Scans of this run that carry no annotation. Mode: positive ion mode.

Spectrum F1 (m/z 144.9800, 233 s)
121.9660   100 | 62.9293   19 | 103.9555   12

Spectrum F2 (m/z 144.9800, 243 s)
121.9660   100 | 62.9295   16 | 103.9554   14

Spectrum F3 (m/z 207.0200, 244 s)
115.9639   100 | 133.9744   26 | 184.0011   12 | 165.9913   9

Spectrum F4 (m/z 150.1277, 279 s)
150.1277   100 | 121.0896   3 | 109.9317   2

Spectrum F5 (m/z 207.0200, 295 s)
115.9639   100 | 133.9746   21 | 184.0014   13 | 116.9718   4

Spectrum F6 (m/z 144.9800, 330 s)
121.9659   100 | 62.9294   20 | 103.9555   14

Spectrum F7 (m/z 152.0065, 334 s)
88.0043   100 | 97.0097   27 | 135.0559   19 | 115.9641   17 | 100.0143   17 | 57.0825   17 | 100.8802   16 | 84.8818   15 | 57.0638   14

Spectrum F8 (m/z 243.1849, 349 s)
243.1849   100 | 184.8880   6 | 186.1016   6 | 202.1339   2 | 201.1122   2 | 162.1023   2 | 202.1076   2

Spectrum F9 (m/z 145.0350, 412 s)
122.0191   100 | 121.9661   14 | 84.9598   13 | 97.0076   7

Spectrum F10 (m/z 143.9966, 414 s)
84.9597   100 | 122.0191   69 | 120.0235   43 | 97.0075   20 | 102.9701   15 | 121.9661   9 | 102.9483   8 | 83.9297   6

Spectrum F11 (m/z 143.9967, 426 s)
84.9597   100 | 122.0191   57 | 120.0234   46 | 97.0076   18 | 102.9703   15 | 121.9661   8 | 78.9971   6 | 102.9480   5 | 120.9808   5

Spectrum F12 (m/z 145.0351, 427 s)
122.0191   100 | 84.9597   15 | 121.9662   11 | 97.0076   7 | 104.0084   4

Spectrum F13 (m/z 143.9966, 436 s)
84.9597   100 | 122.0190   66 | 120.0234   49 | 102.9701   17 | 97.0075   14 | 121.9658   13 | 102.9482   7

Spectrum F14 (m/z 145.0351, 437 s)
122.0191   100 | 84.9597   20 | 121.9661   11 | 97.0076   7

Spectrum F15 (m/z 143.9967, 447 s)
84.9597   100 | 122.0191   56 | 120.0234   47 | 97.0075   17 | 102.9701   16 | 121.9658   7 | 120.9807   6

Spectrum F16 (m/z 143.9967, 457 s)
84.9597   100 | 122.0191   55 | 120.0235   51 | 102.9702   16 | 97.0075   16 | 121.9662   8

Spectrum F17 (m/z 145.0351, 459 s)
122.0191   100 | 84.9596   20 | 121.9664   12 | 97.0078   9 | 104.0085   5

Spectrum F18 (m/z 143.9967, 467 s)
84.9597   100 | 122.0191   52 | 120.0235   40 | 97.0075   20 | 102.9702   15 | 121.9660   7 | 102.0129   5

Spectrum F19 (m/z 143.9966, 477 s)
84.9597   100 | 120.0234   52 | 122.0191   49 | 102.9700   19 | 97.0075   13 | 121.9660   7 | 120.9809   6 | 78.9972   6

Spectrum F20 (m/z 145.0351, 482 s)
122.0191   100 | 84.9596   16 | 121.9658   13 | 97.0072   9 | 104.0089   5

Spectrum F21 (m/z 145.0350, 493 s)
122.0191   100 | 84.9597   17 | 121.9661   10 | 97.0076   10

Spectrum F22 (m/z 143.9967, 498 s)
84.9598   100 | 122.0191   51 | 120.0235   46 | 97.0075   18 | 102.9699   12 | 121.9662   6 | 102.0129   6 | 120.9806   5

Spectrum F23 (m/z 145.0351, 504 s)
122.0191   100 | 84.9597   15 | 121.9660   12 | 97.0077   7

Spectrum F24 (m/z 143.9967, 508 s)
84.9597   100 | 122.0191   55 | 120.0235   46 | 102.9701   20 | 97.0075   15 | 121.9661   8 | 78.9970   5

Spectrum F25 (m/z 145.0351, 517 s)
122.0190   100 | 84.9596   16 | 121.9660   10 | 97.0074   8

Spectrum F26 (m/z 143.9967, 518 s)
84.9597   100 | 122.0191   60 | 120.0235   49 | 102.9701   16 | 97.0076   14 | 121.9663   6 | 120.9807   6

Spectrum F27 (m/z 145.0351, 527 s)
122.0191   100 | 84.9597   21 | 121.9658   12 | 97.0077   7

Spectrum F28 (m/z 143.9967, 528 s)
84.9597   100 | 122.0191   51 | 120.0235   41 | 102.9701   17 | 97.0074   17 | 102.0130   7 | 121.9660   6 | 120.9807   4

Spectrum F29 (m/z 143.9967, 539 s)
84.9597   100 | 122.0191   56 | 120.0234   50 | 97.0076   15 | 102.9701   15 | 121.9660   9 | 78.9971   6

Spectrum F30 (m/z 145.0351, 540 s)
122.0191   100 | 84.9597   19 | 121.9658   11 | 97.0075   8

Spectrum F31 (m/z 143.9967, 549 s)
84.9597   100 | 120.0235   51 | 122.0191   50 | 97.0076   16 | 102.9701   15 | 121.9662   7 | 102.0129   6 | 78.9973   5 | 120.9807   4

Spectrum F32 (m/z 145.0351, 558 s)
122.0191   100 | 84.9597   16 | 121.9660   11 | 97.0076   8

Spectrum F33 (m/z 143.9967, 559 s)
84.9597   100 | 122.0191   53 | 120.0235   53 | 97.0075   18 | 102.9702   15 | 121.9660   7 | 102.0129   7 | 120.9807   5 | 78.9972   4

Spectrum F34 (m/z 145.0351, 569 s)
122.0191   100 | 84.9597   14 | 121.9663   10 | 97.0074   9

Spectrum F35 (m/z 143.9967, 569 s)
84.9597   100 | 120.0234   57 | 122.0191   49 | 97.0075   18 | 102.9703   16 | 121.9662   7 | 102.0131   6

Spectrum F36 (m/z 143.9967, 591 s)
84.9597   100 | 122.0191   84 | 120.0235   82 | 121.9660   37 | 97.0075   24 | 102.9701   14 | 120.9808   7 | 103.9554   7 | 78.9972   4

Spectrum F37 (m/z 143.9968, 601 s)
122.0192   100 | 121.9661   94 | 84.9598   73 | 120.0234   58 | 97.0074   22 | 62.9294   17 | 79.0180   15 | 103.9556   13 | 102.9702   12 | 88.0234   9 | 78.9971   5 | 60.9580   5

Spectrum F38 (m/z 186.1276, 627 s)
186.1276   100 | 122.9645   92 | 88.0216   83 | 116.1066   59 | 145.9802   14 | 181.8731   11 | 154.9539   11 | 163.9885   10 | 98.8528   9 | 56.0496   8

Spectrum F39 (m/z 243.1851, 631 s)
243.1851   100 | 203.2064   6

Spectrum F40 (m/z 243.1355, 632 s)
243.1355   100 | 124.9912   28 | 192.1528   28 | 75.0544   26 | 126.9557   26 | 76.9640   24 | 56.8925   20

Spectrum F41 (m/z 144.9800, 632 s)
121.9660   100 | 62.9294   20 | 103.9555   13

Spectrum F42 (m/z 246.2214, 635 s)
246.2213   100 | 226.8932   12 | 208.8829   8 | 124.0864   6 | 197.8918   5 | 188.1424   5 | 149.0660   5 | 147.0205   5 | 51.9852   5 | 55.0548   4

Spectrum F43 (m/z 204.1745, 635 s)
113.9635   100 | 131.9740   37 | 204.1744   14 | 154.9900   9 | 72.9372   8

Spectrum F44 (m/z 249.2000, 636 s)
249.1968   100 | 190.1579   9 | 193.1217   7 | 220.1470   6 | 103.8533   6

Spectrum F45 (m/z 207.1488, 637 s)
115.9639   100 | 207.1490   66 | 133.9743   27 | 148.1120   16 | 184.0016   10 | 165.9909   9

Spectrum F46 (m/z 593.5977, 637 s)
310.3086   100 | 309.3262   22 | 327.3383   19 | 311.3141   16 | 222.7485   4 | 482.6617   4

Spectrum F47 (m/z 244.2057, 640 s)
244.2076   100 | 228.1757   5 | 187.0636   4 | 77.9064   3 | 70.0834   3

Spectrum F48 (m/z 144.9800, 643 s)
121.9660   100 | 62.9294   21 | 103.9554   14 | 144.9820   4

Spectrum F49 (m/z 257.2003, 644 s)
257.2010   100 | 198.1276   4 | 196.7850   3 | 143.1396   3 | 174.9447   2 | 231.2585   2 | 203.9922   2 | 91.0431   2 | 70.9603   2

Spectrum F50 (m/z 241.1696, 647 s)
241.1693   100 | 97.6016   3 | 192.6542   3 | 64.8010   3 | 129.5372   3 | 65.4594   2 | 91.4821   2 | 54.8662   2

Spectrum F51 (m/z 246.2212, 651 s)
246.2220   100 | 74.8815   6 | 135.0371   5 | 63.8998   5

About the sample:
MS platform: Q Exactive
Study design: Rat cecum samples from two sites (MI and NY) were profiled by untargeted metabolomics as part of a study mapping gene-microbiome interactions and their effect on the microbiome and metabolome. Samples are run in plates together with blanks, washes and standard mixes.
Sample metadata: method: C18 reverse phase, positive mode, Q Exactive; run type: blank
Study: CMI - SEED - Cecum Metabolomics
